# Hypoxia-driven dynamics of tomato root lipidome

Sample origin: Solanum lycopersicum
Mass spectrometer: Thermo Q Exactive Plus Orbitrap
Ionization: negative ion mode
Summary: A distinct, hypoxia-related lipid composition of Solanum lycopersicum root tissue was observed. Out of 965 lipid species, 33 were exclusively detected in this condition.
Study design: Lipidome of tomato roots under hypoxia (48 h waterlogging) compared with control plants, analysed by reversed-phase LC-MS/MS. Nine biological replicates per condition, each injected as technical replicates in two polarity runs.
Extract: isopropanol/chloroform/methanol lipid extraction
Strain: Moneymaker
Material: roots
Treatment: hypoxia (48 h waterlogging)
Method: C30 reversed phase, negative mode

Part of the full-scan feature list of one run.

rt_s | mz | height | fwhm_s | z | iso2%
1587 | 272.0194 | 7.1e4 | 13 | 1 | -
1587 | 234.9235 | 6.1e4 | 15 | - | -
1588 | 927.7295 | 1.5e5 | 6 | 1 | -
1588 | 195.0242 | 1.1e5 | 12 | - | -
1588 | 172.8291 | 6.2e4 | 13 | - | -
1588 | 342.8548 | 5.9e4 | 14 | - | -
1590 | 144.0266 | 7.5e4 | 12 | - | -
1592 | 799.6974 | 3.0e5 | 6 | 1 | 19
1592 | 128.9582 | 1.3e5 | 179 | - | -
1592 | 293.0491 | 1.3e5 | 11 | - | -
1592 | 156.8937 | 9.0e4 | 16 | - | -
1592 | 164.8944 | 5.9e4 | 12 | - | -
1593 | 219.8781 | 4.3e5 | 15 | - | -
1593 | 216.8790 | 4.1e5 | 14 | - | -
1593 | 224.8798 | 2.7e5 | 13 | - | -
1593 | 218.8773 | 2.3e5 | 15 | - | -
1593 | 165.8363 | 2.1e5 | 11 | - | -
1593 | 239.0594 | 2.0e5 | 6 | - | -
1593 | 190.8875 | 1.9e5 | 14 | - | -
1593 | 163.8392 | 1.9e5 | 11 | - | -
1593 | 154.9725 | 1.9e5 | 12 | - | -
1593 | 162.8923 | 1.5e5 | 14 | - | -
1593 | 188.8869 | 1.4e5 | 14 | - | -
1593 | 187.8880 | 1.4e5 | 12 | - | -
1593 | 146.9223 | 1.3e5 | 23 | - | -
1593 | 170.8322 | 1.2e5 | 12 | - | -
1593 | 313.0786 | 1.2e5 | 6 | - | -
1593 | 264.9343 | 1.2e5 | 11 | - | -
1593 | 184.8889 | 1.1e5 | 16 | 1 | 70
1593 | 190.8585 | 1.1e5 | 12 | - | -
1593 | 241.8562 | 9.9e4 | 11 | - | -
1593 | 165.0399 | 9.2e4 | 6 | - | -
1593 | 168.8352 | 9.0e4 | 11 | - | -
1593 | 173.8681 | 8.9e4 | 9 | - | -
1593 | 129.9745 | 8.5e4 | 12 | - | -
1593 | 192.8896 | 8.1e4 | 12 | - | -
1593 | 196.8782 | 8.1e4 | 14 | - | -
1593 | 243.8533 | 7.8e4 | 12 | - | -
1593 | 189.8881 | 7.8e4 | 13 | - | -
1593 | 183.8970 | 7.0e4 | 13 | - | -
1593 | 157.0107 | 6.4e4 | 11 | - | -
1593 | 192.8556 | 6.4e4 | 12 | - | -
1593 | 251.8851 | 6.3e4 | 12 | - | -
1593 | 161.8929 | 6.2e4 | 14 | - | -
1593 | 127.0363 | 6.0e4 | 11 | - | -
1593 | 158.8920 | 5.9e4 | 13 | - | -
1593 | 175.8652 | 5.9e4 | 9 | - | -
1593 | 224.9988 | 5.9e4 | 7 | - | -
1593 | 167.8332 | 5.8e4 | 11 | - | -
1593 | 359.0841 | 5.6e4 | 5 | - | -
1593 | 210.9685 | 5.6e4 | 11 | - | -
1593 | 170.9433 | 5.5e4 | 11 | - | -
1597 | 113.0234 | 1.8e5 | 9 | - | -
1597 | 104.6402 | 6.2e4 | 5 | - | -
1600 | 113.0224 | 1.9e5 | 2 | - | -
1600 | 915.7294 | 3.4e5 | 5 | 1 | 26
1602 | 112.9456 | 1.8e5 | 4 | - | -
1604 | 209.8492 | 1.8e5 | 42 | - | -
1604 | 811.7182 | 6.4e4 | 4 | 1 | -
1605 | 112.9801 | 2.1e5 | 19 | - | -
1605 | 112.9447 | 1.6e5 | 4 | - | -
1605 | 239.0594 | 8.0e4 | 6 | - | -
1606 | 929.7450 | 1.4e5 | 6 | 1 | -
1606 | 313.0785 | 6.5e4 | 5 | - | -
1607 | 280.8982 | 2.5e5 | 7 | - | -
1607 | 218.8773 | 1.8e5 | 9 | - | -
1607 | 146.9647 | 1.4e5 | 7 | - | -
1607 | 187.8880 | 9.8e4 | 11 | - | -
1607 | 163.8392 | 9.1e4 | 6 | - | -
1607 | 165.8363 | 8.3e4 | 6 | - | -
1607 | 144.0266 | 5.7e4 | 5 | - | -
1607 | 192.8895 | 5.7e4 | 12 | - | -
1609 | 145.9224 | 2.7e5 | 8 | - | -
1609 | 146.9223 | 1.1e5 | 26 | - | -
1609 | 154.9725 | 1.0e5 | 6 | - | -
1611 | 797.7031 | 1.1e5 | 6 | 1 | -
1612 | 941.7449 | 4.7e5 | 5 | 1 | 24
1612 | 112.9447 | 1.9e5 | 4 | - | -
1615 | 929.7453 | 2.0e5 | 5 | 1 | 23
1615 | 239.0594 | 8.6e4 | 5 | - | -
1615 | 143.0702 | 7.0e4 | 661 | - | -
1615 | 313.0786 | 5.7e4 | 5 | - | -
1616 | 145.9224 | 3.1e5 | 4 | 1 | -
1616 | 258.9007 | 2.7e5 | 13 | - | -
1616 | 334.8546 | 9.0e4 | 21 | - | -
1616 | 723.6661 | 7.7e4 | 6 | 1 | -
1618 | 336.8555 | 1.3e5 | 22 | 1 | 44
1618 | 200.8581 | 1.0e5 | 14 | - | -
1618 | 317.0057 | 9.3e4 | 7 | - | -
1618 | 333.8558 | 8.9e4 | 21 | - | -
1618 | 330.8568 | 7.8e4 | 8 | - | -
1618 | 335.8559 | 7.7e4 | 20 | - | -
1618 | 259.9005 | 6.3e4 | 13 | - | -
1619 | 113.0228 | 2.4e5 | 6 | - | -
1619 | 112.9802 | 2.3e5 | 22 | - | -
1619 | 112.9466 | 1.1e5 | 4 | - | -
1620 | 100.9323 | 4.4e5 | 8 | - | -
1624 | 220.8769 | 4.0e5 | 7 | - | -
1624 | 219.8781 | 3.4e5 | 7 | - | -
1624 | 216.8790 | 3.4e5 | 7 | - | -
1624 | 929.7452 | 2.8e5 | 6 | 1 | 20
1624 | 224.8797 | 2.2e5 | 7 | - | -
1624 | 154.9725 | 2.2e5 | 9 | - | -
1624 | 221.8783 | 1.9e5 | 13 | - | -
1624 | 190.8875 | 1.9e5 | 9 | - | -
1624 | 170.8322 | 1.4e5 | 7 | - | -
1624 | 195.0242 | 1.4e5 | 9 | - | -
1624 | 162.8923 | 1.3e5 | 27 | - | -
1624 | 165.8363 | 1.2e5 | 6 | - | -
1624 | 163.8392 | 1.2e5 | 6 | - | -
1624 | 188.8870 | 1.1e5 | 14 | - | -
1624 | 264.9343 | 1.1e5 | 6 | - | -
1624 | 168.8352 | 1.0e5 | 6 | - | -
1624 | 241.8562 | 9.9e4 | 21 | - | -
1624 | 144.0266 | 9.1e4 | 6 | - | -
1624 | 196.8782 | 9.1e4 | 6 | - | -
1624 | 184.8889 | 8.9e4 | 15 | 1 | 73
1624 | 129.9744 | 8.0e4 | 10 | - | -
1624 | 189.8881 | 7.3e4 | 7 | - | -
1624 | 293.0490 | 7.3e4 | 7 | - | -
1624 | 194.8774 | 6.7e4 | 6 | - | -
1624 | 157.0107 | 5.8e4 | 7 | - | -
1624 | 183.8970 | 5.4e4 | 16 | - | -
1625 | 239.0594 | 1.5e5 | 5 | - | -
1625 | 313.0785 | 9.7e4 | 5 | - | -
1625 | 165.0398 | 6.4e4 | 5 | - | -
1625 | 223.0278 | 5.4e4 | 5 | - | -
1627 | 112.9462 | 1.5e5 | 6 | - | -
1628 | 145.0858 | 7.6e4 | 393 | - | -
1629 | 113.0223 | 1.9e5 | 14 | - | -
1632 | 317.0057 | 7.0e4 | 13 | - | -
1633 | 112.9801 | 2.1e5 | 20 | - | -
1633 | 112.9451 | 1.9e5 | 14 | - | -
1635 | 955.7606 | 3.8e5 | 6 | 1 | 25
1635 | 313.0785 | 6.0e4 | 6 | - | -
1636 | 146.9223 | 9.2e4 | 17 | - | -
1636 | 264.9343 | 8.0e4 | 7 | - | -
1637 | 280.8982 | 3.4e5 | 20 | 1 | -
1637 | 384.9353 | 9.9e4 | 9 | - | -
1637 | 234.9235 | 9.0e4 | 21 | - | -
1638 | 294.9502 | 3.7e5 | 27 | - | -
1638 | 146.9647 | 1.5e5 | 22 | - | -
1638 | 243.8533 | 6.9e4 | 21 | - | -
1638 | 129.9745 | 6.9e4 | 8 | - | -
1640 | 113.0226 | 2.1e5 | 7 | - | -
1645 | 943.7606 | 4.7e5 | 4 | 1 | 22
1646 | 825.7339 | 6.4e4 | 6 | 1 | -
1647 | 112.9904 | 8.4e4 | 9 | - | -
1648 | 113.0223 | 2.2e5 | 9 | - | -
1649 | 149.9357 | 2.4e5 | 27 | - | -
1651 | 112.9457 | 2.0e5 | 15 | - | -
1654 | 969.7761 | 4.7e5 | 6 | 1 | 23
1654 | 146.9222 | 6.9e4 | 29 | - | -
1655 | 239.0594 | 9.0e4 | 5 | - | -
1655 | 313.0786 | 5.7e4 | 6 | - | -
1658 | 116.9194 | 3.8e5 | 32 | - | -
1659 | 112.9800 | 2.3e5 | 19 | - | -
1659 | 112.9444 | 1.4e5 | 7 | - | -
1659 | 127.0387 | 7.3e4 | 287 | - | -
1662 | 983.7921 | 1.9e5 | 7 | 1 | 19
1662 | 163.8392 | 9.2e4 | 9 | - | -
1663 | 293.0491 | 9.3e4 | 8 | - | -
1663 | 264.9343 | 8.7e4 | 7 | - | -
1663 | 188.8870 | 8.6e4 | 24 | - | -
1663 | 170.9432 | 6.1e4 | 9 | - | -
1665 | 112.9802 | 2.0e5 | 15 | - | -
1669 | 113.0230 | 2.4e5 | 19 | - | -
1673 | 983.7918 | 1.0e5 | 5 | 1 | -
1673 | 158.9898 | 9.0e4 | 105 | - | -
1674 | 112.9800 | 2.1e5 | 10 | - | -
1675 | 113.0235 | 2.0e5 | 12 | - | -
1676 | 116.9195 | 3.2e5 | 29 | - | -
1676 | 214.9087 | 7.7e4 | 138 | - | -
1679 | 997.8078 | 1.1e5 | 6 | 1 | -
1684 | 112.9447 | 1.9e5 | 12 | - | -
1684 | 112.9808 | 1.7e5 | 10 | - | -
1685 | 113.0222 | 2.1e5 | 13 | - | -
1685 | 985.8078 | 1.1e5 | 5 | 1 | -
1686 | 149.9357 | 1.8e5 | 80 | - | -
1688 | 280.8982 | 4.7e5 | 82 | - | -
1692 | 867.7817 | 8.6e4 | 6 | - | -
1693 | 216.8790 | 3.1e5 | 67 | - | -
1693 | 192.8895 | 6.1e4 | 59 | - | -
1693 | 164.8944 | 5.8e4 | 11 | - | -
1694 | 180.9721 | 4.6e5 | 10 | - | -
1694 | 219.8781 | 3.2e5 | 68 | - | -
1694 | 112.9801 | 2.1e5 | 27 | - | -
1694 | 224.8798 | 1.8e5 | 67 | - | -
1694 | 221.8783 | 1.8e5 | 67 | - | -
1694 | 218.8773 | 1.7e5 | 67 | - | -
1694 | 293.0491 | 1.3e5 | 10 | - | -
1694 | 159.8928 | 9.1e4 | 31 | - | -
1694 | 188.8870 | 9.0e4 | 45 | - | -
1694 | 184.8889 | 8.9e4 | 30 | - | -
1694 | 129.9744 | 8.0e4 | 15 | - | -
1694 | 189.8882 | 6.0e4 | 69 | - | -
1694 | 194.8775 | 5.7e4 | 32 | - | -
1696 | 117.9349 | 3.1e5 | 80 | - | -
1696 | 243.9528 | 1.5e5 | 82 | - | -
1696 | 190.8875 | 1.5e5 | 68 | - | -
